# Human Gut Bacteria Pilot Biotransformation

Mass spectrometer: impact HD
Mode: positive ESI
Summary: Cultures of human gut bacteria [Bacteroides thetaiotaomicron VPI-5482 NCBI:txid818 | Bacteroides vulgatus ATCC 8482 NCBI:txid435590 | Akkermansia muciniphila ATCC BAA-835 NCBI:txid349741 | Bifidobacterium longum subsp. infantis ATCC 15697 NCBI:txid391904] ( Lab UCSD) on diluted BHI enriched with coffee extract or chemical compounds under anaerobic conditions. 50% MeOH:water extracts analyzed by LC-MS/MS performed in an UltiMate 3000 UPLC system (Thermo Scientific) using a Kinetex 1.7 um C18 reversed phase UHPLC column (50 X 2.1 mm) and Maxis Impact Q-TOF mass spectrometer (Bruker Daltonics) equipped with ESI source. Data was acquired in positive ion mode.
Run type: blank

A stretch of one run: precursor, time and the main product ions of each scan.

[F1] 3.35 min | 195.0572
138.026 100
195.057 26
110.024 23
122.999 14
139.028 12
150.931 8
132.917 7
83.006 7
111.026 4
108.989 4
189.012 4
90.897 3
96.002 2
94.998 2
72.879 2
168.947 2
137.019 2
186.960 2

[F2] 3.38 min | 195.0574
138.025 100
195.057 25
110.024 18
122.998 11
139.029 6
150.931 6
83.007 5
132.919 5
108.991 4
189.013 3
150.988 3
186.963 3
91.002 2
111.008 2
81.013 2
132.970 2

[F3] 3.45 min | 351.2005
349.184 100
351.200 46
110.025 21
170.979 20
263.138 16
129.061 12
86.043 12
70.006 12
293.153 11
331.176 10
223.093 9
207.045 9
247.070 8
235.099 8
116.027 8
333.147 8
291.134 7
191.039 7
91.003 7
139.039 7
178.061 7
333.193 7
193.086 7
233.043 7
249.129 7
109.017 6
150.027 6
95.036 6

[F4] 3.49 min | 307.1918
170.980 100
154.982 35
136.968 33
152.964 24
182.975 19
110.024 16
81.013 14
172.975 13
171.981 11
223.091 10
123.037 10
200.990 9
135.038 9
120.970 9
147.077 9
156.960 9
95.033 8
133.023 8
94.998 8
78.999 7
149.060 7
109.015 7
207.074 7
149.021 6
221.078 6
153.966 6
137.053 6
107.037 6

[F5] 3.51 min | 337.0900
110.024 100
337.090 31
335.202 28
147.075 24
244.142 20
91.003 18
120.035 17
129.061 16
292.968 15
247.021 14
274.956 14
165.051 14
226.130 14
226.938 14
70.008 13
135.039 13
156.038 12
116.939 11
109.056 11
93.019 10
231.100 10
235.100 10
239.127 10
111.026 10
155.058 9
245.079 8
249.083 8
84.027 8

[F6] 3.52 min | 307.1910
170.979 100
154.981 25
152.966 19
136.967 13
182.972 12
94.999 11
110.023 11
120.969 10
137.055 9
200.986 9
84.026 9
223.090 9
171.979 8
172.977 8
156.976 8
305.155 8
109.019 7
151.037 7
174.972 6
127.034 6
147.041 6
149.057 5
289.157 5
291.137 5
138.970 5
193.049 5
151.072 5
80.978 5

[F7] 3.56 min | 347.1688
347.168 100
110.024 29
84.026 16
154.982 12
170.982 12
331.173 9
120.036 9
245.083 9
94.996 8
93.017 7
94.963 7
291.136 7
98.925 7
235.063 7
121.021 7
137.055 6
205.012 6
86.042 6
119.041 6
231.091 6
159.080 6
81.015 5
186.961 5
186.996 5
229.130 5
149.013 5
147.079 5
94.021 5

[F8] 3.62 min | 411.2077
411.207 100
409.194 56
393.195 16
110.023 12
391.182 9
120.037 9
395.210 9
394.196 8
129.060 7
70.006 6
153.052 6
311.147 6
291.172 6
123.037 6
109.016 6
231.070 6
138.024 6
327.096 5
181.051 5
235.100 5
317.191 4
137.014 4
249.081 4
250.958 4
159.043 4
209.044 4
327.134 4
92.979 4

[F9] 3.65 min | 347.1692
347.169 100
170.978 23
110.023 20
331.198 17
152.966 16
223.090 15
81.016 13
129.059 13
105.020 13
91.002 12
261.079 12
109.052 11
121.055 11
131.042 11
133.057 10
135.077 10
239.089 10
176.973 10
94.963 9
200.069 9
84.025 9
187.000 9
120.035 8
233.042 8
301.123 8
135.038 8
97.015 7
193.085 7

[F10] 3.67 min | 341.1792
110.024 100
244.143 21
163.039 19
120.036 17
84.026 16
129.059 15
76.948 15
137.056 14
231.105 13
70.007 13
130.043 13
121.020 13
147.075 12
104.987 12
266.140 11
257.083 11
109.019 11
186.996 11
93.017 11
137.020 10
189.064 10
116.940 10
98.995 10
167.032 10
107.000 10
214.997 10
275.095 9
138.023 8

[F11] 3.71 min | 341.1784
110.024 100
275.097 25
104.984 24
94.963 24
84.026 23
163.038 23
127.032 20
81.015 20
151.036 18
70.007 18
76.949 18
179.072 18
107.000 16
249.112 16
107.039 14
95.036 14
149.058 14
147.073 13
129.059 13
244.139 13
155.066 13
147.042 12
78.998 12
134.953 12
292.968 11
231.107 11
121.020 11
301.109 11

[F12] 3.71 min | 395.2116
395.212 100
393.214 11
110.023 9
377.201 8
149.020 8
129.060 7
205.011 7
97.015 7
86.041 7
379.210 7
109.055 7
120.037 6
151.039 6
315.123 5
84.906 5
243.038 5
193.049 5
292.965 5
393.187 5
181.011 5
186.963 5
271.105 5
251.105 5
289.114 5
70.006 5
193.009 5
283.071 5
107.002 5

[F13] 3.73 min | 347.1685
347.169 100
170.978 16
110.023 9
119.040 9
223.091 8
81.014 8
84.028 8
107.036 7
291.135 7
137.017 7
105.020 7
152.964 6
331.175 6
112.990 6
123.034 5
121.059 5
136.967 5
154.983 5
235.103 5
86.041 5
93.017 5
307.189 5
133.060 5
189.012 5
185.065 5
263.139 4
98.927 4
151.072 4

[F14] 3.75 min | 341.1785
110.023 100
104.985 29
84.026 28
163.039 27
129.059 22
147.075 22
70.006 21
109.020 20
94.965 19
217.103 19
244.142 19
275.096 18
120.036 16
266.140 15
131.043 14
130.043 14
76.949 13
93.017 13
95.035 13
145.061 13
81.013 13
155.055 12
171.051 12
110.996 11
94.998 11
123.035 10
139.037 10
179.035 10

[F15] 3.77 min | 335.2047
333.190 100
335.205 89
110.024 46
150.024 22
149.020 19
94.965 18
292.967 18
129.060 16
244.145 16
84.026 15
70.007 11
119.039 11
333.155 10
83.990 10
252.947 9
174.981 9
121.019 8
170.982 8
277.144 8
186.966 8
207.073 8
124.980 8
193.044 8
86.043 8
231.098 8
151.025 8
168.953 7
111.024 7

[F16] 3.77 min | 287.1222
174.982 100
170.979 18
147.078 18
192.995 15
154.981 8
110.025 6
136.967 5
107.038 5
95.035 5
109.053 5
91.003 4
186.963 4
205.011 4
175.985 3
111.033 3
117.027 3
84.025 3
104.997 3
94.963 3
120.967 3
151.073 3
156.964 3
76.947 3
97.014 3
83.030 3
156.037 2
110.997 2
229.060 2

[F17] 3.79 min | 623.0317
623.032 100
540.003 87
477.983 32
558.015 30
393.960 18
475.987 17
455.981 14
415.963 13
413.967 12
541.007 10
331.938 9
351.948 5
353.942 5
478.982 4
289.923 4
457.974 4

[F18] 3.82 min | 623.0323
623.032 100
540.003 74
477.984 28
558.015 27
475.988 17
393.960 15
455.981 13
413.967 10
415.964 10
541.006 9
331.937 7
351.948 6
289.924 5
457.978 5
478.984 4

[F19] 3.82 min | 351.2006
349.185 100
263.140 66
351.199 62
291.141 41
235.103 35
249.123 27
149.018 26
135.037 19
279.137 18
207.072 18
177.054 17
251.102 17
265.117 16
110.025 16
193.088 15
265.155 15
193.051 15
124.977 15
116.023 14
221.088 14
95.034 13
305.156 13
70.008 12
174.994 12
333.192 12
264.145 12
137.015 12
237.085 12

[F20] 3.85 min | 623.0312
623.032 100
540.003 78
477.983 33
558.015 27
475.989 18
393.959 16
455.980 14
413.967 11
415.964 10
541.006 9
331.939 9
351.946 5
287.927 4
457.976 4
395.957 4
333.934 4
289.926 4
478.983 4
559.015 3

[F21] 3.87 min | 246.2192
246.219 100
124.045 21
228.207 17
186.963 16
106.038 10
203.030 9
70.007 9
110.025 9
88.023 8
84.026 8
102.043 8
202.185 8
204.979 7
173.019 7
206.985 7
151.935 7
134.965 7
150.939 6
82.992 6
81.015 6
97.014 6
119.040 6
171.000 5
179.004 5
208.984 5
132.977 5

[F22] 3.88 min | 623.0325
623.033 100
540.003 74
477.983 28
558.014 27
475.987 18
393.962 16
455.980 14
413.966 10
415.963 10
541.005 9
331.939 8
351.947 6
289.923 4
353.944 4

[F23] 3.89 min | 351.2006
349.184 100
263.141 82
351.201 53
249.123 43
291.141 40
235.106 31
193.054 26
265.119 23
305.153 22
149.018 21
179.074 21
110.024 19
306.160 17
307.169 16
94.964 16
205.059 16
279.137 16
265.154 15
221.090 15
177.056 15
277.120 15
137.016 14
303.128 13
135.002 13
92.979 12
251.104 12
124.976 12
271.151 11

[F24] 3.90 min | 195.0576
138.025 100
195.057 32
122.999 19
110.025 14
83.006 9
139.028 7
150.930 5
108.993 5
132.919 4
168.946 4
189.009 3
111.031 3
135.003 3
154.034 2
146.956 2
170.997 2
131.013 2

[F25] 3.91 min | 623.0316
623.033 100
540.004 78
477.984 30
558.015 28
475.988 17
393.960 16
455.982 14
415.964 11
413.968 10
541.004 9
331.938 7
351.947 6
457.978 5

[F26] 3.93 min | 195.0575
138.025 100
195.057 34
110.024 28
150.934 7
122.999 5
139.030 5
135.003 4
108.991 3
190.993 3
68.986 3
189.012 3
91.002 3
168.944 3
81.013 2
114.960 2
116.940 2

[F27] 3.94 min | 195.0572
138.025 100
195.057 30
110.024 23
150.931 10
122.997 9
83.005 7
139.028 6
132.917 5
135.004 4
108.991 3
81.016 3
111.026 3
84.007 3
144.978 3
81.994 2
126.966 2
119.040 2

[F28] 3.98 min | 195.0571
138.026 100
195.058 32
110.024 24
122.999 12
139.030 7
132.919 6
150.931 6
71.893 4
83.005 4
189.010 3
111.007 3
91.004 3
111.029 2

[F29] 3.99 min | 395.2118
395.214 100
379.218 8
377.199 6
95.034 5
393.201 5
130.960 4
227.068 4
110.024 3
70.007 3
81.014 3
265.113 3
129.059 3
146.037 3
289.111 3
303.130 3
233.048 3
94.964 3
273.116 3
211.121 3
227.036 3
379.303 3
191.031 3
207.028 3
98.012 3
84.028 2
86.043 2
113.050 2
299.135 2

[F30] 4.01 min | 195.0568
138.025 100
195.056 38
110.024 26
139.027 8
122.999 8
150.931 5
108.992 5
83.006 4
90.898 4
132.916 3
170.996 3
142.960 3
105.021 2
144.978 2
154.037 2
96.986 2
156.982 2
131.042 2
146.996 2
168.944 2

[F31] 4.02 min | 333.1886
333.188 100
149.021 32
95.034 9
81.013 8
317.190 7
186.962 6
104.987 5
199.035 5
331.180 4
83.030 4
170.981 4
277.121 4
316.140 4
175.046 4
113.013 4
190.953 4
123.988 4
94.997 4
110.025 4
292.967 4
127.032 4
253.151 3
249.108 3
116.991 3
136.979 3
161.025 3
283.132 3
97.051 3

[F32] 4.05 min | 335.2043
335.204 100
333.190 80
120.038 7
95.035 7
110.025 6
186.963 6
84.027 6
235.139 5
143.013 4
98.924 4
149.022 4
263.140 4
297.125 4
235.102 4
170.980 4
152.967 4
207.070 4
150.024 4
277.154 4
291.137 3
151.032 3
174.997 3
171.976 3
124.978 3
81.016 3
137.059 3
93.018 3
160.979 3

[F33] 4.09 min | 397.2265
397.226 100
395.212 92
379.216 11
377.201 10
379.297 8
315.024 8
380.220 7
189.013 6
380.305 5
123.036 5
277.197 5
109.053 4
149.019 4
121.059 4
378.205 4
107.037 4
186.964 4
331.101 4
325.172 4
297.014 4
124.977 3
297.050 3
303.134 3
202.993 3
292.971 3
311.180 3
146.019 3
339.166 3

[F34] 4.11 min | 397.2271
397.227 100
395.213 99
379.220 11
379.312 9
315.027 7
110.024 7
377.202 6
263.096 5
380.214 5
380.304 5
137.016 5
317.004 4
177.095 4
339.182 4
207.066 4
76.949 4
186.972 4
168.950 4
181.051 4
179.071 3
116.942 3
309.085 3
331.166 3
275.093 3
142.978 3
158.995 3
215.028 3
132.918 3

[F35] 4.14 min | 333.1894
333.189 100
149.020 35
104.984 8
331.174 6
95.034 5
107.038 5
82.992 5
289.113 4
110.023 4
229.009 4
123.070 4
137.027 4
285.126 4
303.129 4
139.043 4
221.080 3
186.965 3
81.015 3
177.097 3
122.062 3
317.192 3
203.034 3
265.118 3
317.146 3
117.027 3
292.962 3
277.130 3
109.017 3

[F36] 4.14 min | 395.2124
395.213 100
377.201 9
379.217 8
379.300 7
213.018 3
153.016 3
195.060 3
260.136 3
281.063 3
393.160 3
380.301 3
109.052 3
156.978 2
331.128 2
170.979 2
179.036 2
181.049 2
289.113 2
81.037 2
333.124 2
319.210 2
393.209 2

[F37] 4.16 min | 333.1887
333.189 100
149.020 38
95.037 17
104.986 10
150.025 9
204.977 7
97.016 6
80.979 6
98.925 6
170.981 6
277.161 5
152.965 5
186.961 5
116.941 5
317.189 5
168.949 5
81.015 4
137.053 4
84.028 4
109.050 4
93.020 4
107.037 4
163.113 4
250.054 4
178.992 4
111.032 4
156.036 4
217.047 4

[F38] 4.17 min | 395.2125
395.211 100
377.200 7
379.217 6
76.948 5
94.966 5
379.304 5
186.961 4
70.005 3
297.157 3
168.951 3
292.965 3
235.104 3
303.131 3
273.117 2
329.124 2
393.277 2
110.057 2
137.057 2
86.044 2
393.210 2
307.091 2
137.019 2
141.054 2
283.104 2
151.037 2
291.108 2
305.197 2
169.068 2

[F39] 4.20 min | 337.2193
335.203 100
277.158 22
337.218 22
249.121 18
263.142 17
130.045 14
221.088 14
235.104 14
292.967 14
110.024 14
152.968 13
116.939 12
207.105 12
92.979 11
193.092 10
70.005 10
291.174 9
149.056 9
95.033 9
171.011 9
76.947 8
163.036 8
177.058 8
274.955 8
195.076 8
193.053 7
244.142 7
335.165 7

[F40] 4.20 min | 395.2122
395.212 100
379.302 8
377.201 8
379.215 5
393.205 4
289.115 3
149.020 2
313.151 2
333.188 2
107.037 2
135.003 2
93.017 2
172.975 2
323.225 2
104.985 2
393.255 2
129.053 2
76.948 2
287.138 2
191.070 2
307.138 2
353.185 2
170.977 2
205.011 1
78.998 1
337.099 1
195.080 1
233.006 1

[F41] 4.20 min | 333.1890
333.188 100
149.020 32
95.034 10
331.176 7
277.151 5
98.011 5
104.985 4
123.037 4
168.951 4
156.040 4
179.032 4
193.065 3
287.150 3
127.068 3
229.090 3
82.994 3
273.130 3
313.200 3
315.139 3
95.000 3
217.013 3
92.984 3
154.982 3
185.055 3
123.071 3
205.055 3
170.978 3
172.970 3

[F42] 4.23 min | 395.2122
395.213 100
377.200 6
379.300 5
379.215 5
94.966 4
283.107 2
95.032 2
378.201 2
107.039 2
353.180 2
124.976 2
249.126 2
81.015 2
259.117 2
380.304 2
313.113 2
170.979 2
325.158 2
138.928 2
207.106 2
179.071 2
156.980 1
299.189 1
393.208 1
315.164 1
98.995 1
76.950 1
200.094 1

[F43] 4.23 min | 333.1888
333.188 100
149.021 22
331.170 4
135.074 4
81.016 4
150.024 4
170.979 3
121.055 3
317.195 3
277.156 3
104.985 3
84.026 2
275.146 2
287.131 2
313.207 2
94.966 2
168.955 2
245.126 2
270.962 2
295.189 2
133.059 2
109.016 2
201.013 2
233.014 2
91.002 2
111.034 2
152.969 2
193.009 2

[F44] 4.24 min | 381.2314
381.232 100
124.979 12
70.008 10
317.149 10
94.964 9
152.970 8
193.090 8
123.002 8
363.214 8
110.022 7
321.192 7
221.042 6
223.069 6
214.994 6
289.149 6
166.999 6
261.121 6
249.077 5
187.058 5
292.968 5
273.155 5
124.079 5
191.039 5
163.036 5
174.904 5
119.040 5
153.014 5
95.033 4

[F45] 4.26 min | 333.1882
333.188 100
149.021 30
104.986 6
150.030 4
261.084 4
331.172 4
95.034 4
109.054 4
116.943 3
135.077 3
217.054 3
105.021 3
186.962 3
317.190 3
271.101 2
85.008 2
219.072 2
97.014 2
98.993 2
292.973 2
150.998 2
314.209 2
292.041 2
132.976 2
235.024 2
261.204 2
173.086 2
277.161 2

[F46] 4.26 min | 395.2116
395.212 100
379.298 9
377.196 8
379.216 5
380.305 3
81.014 3
393.209 3
269.104 3
307.135 2
329.125 2
231.062 2
153.006 2
129.062 2
165.093 2
130.003 2
152.960 2
70.007 2
166.996 2
179.077 2
313.151 2
120.986 2
94.964 2
190.990 2
373.180 2
381.228 2
159.008 2
332.198 2
334.220 2

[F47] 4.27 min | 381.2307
381.233 100
379.238 10
186.964 9
363.219 9
94.966 8
317.147 8
150.996 7
110.022 7
179.033 6
291.133 6
124.976 6
95.034 6
107.038 6
252.944 5
129.061 5
266.107 5
181.054 5
249.079 5
217.084 5
332.186 5
279.078 5
277.119 4
145.030 4
245.081 4
345.160 4
120.036 4
257.079 4
111.004 4

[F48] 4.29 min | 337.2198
335.202 100
292.967 40
337.221 36
277.156 36
249.124 17
98.924 16
235.140 16
110.024 15
291.171 15
179.072 15
129.059 15
163.038 14
91.002 14
207.105 14
124.980 13
76.947 13
151.033 13
221.125 12
207.070 12
263.140 12
137.015 11
121.018 11
249.159 11
95.035 10
168.951 10
235.106 10
191.073 10
193.057 10

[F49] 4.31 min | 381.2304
381.232 100
379.216 8
76.951 7
217.092 7
186.964 7
168.948 6
152.971 6
301.118 6
149.001 5
341.141 5
297.121 5
81.016 5
235.066 5
85.011 4
181.054 4
129.059 4
209.091 4
150.970 4
163.041 4
247.054 4
179.032 4
193.003 4
215.079 4
66.997 4
95.034 4
189.016 4

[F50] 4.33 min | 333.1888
333.188 100
149.021 23
104.986 12
277.084 10
331.174 8
109.054 7
95.035 7
121.057 6
277.160 6
150.022 5
110.998 5
170.978 5
186.961 5
277.120 5
93.019 4
249.160 4
111.066 4
81.015 4
235.142 4
94.967 4
123.071 4
163.035 4
143.013 4
98.925 4
292.968 4
83.031 3
157.051 3
152.966 3

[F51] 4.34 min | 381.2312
381.232 100
95.033 9
121.057 8
317.154 8
363.222 8
252.948 6
168.950 6
333.142 6
86.041 5
83.989 5
195.065 5
379.237 5
295.135 5
223.082 5
150.936 5
149.093 5
283.142 4
84.024 4
274.952 4
143.014 4
279.076 4
120.038 4
189.011 4
164.971 4
151.039 4
209.085 4
176.967 4
325.147 4
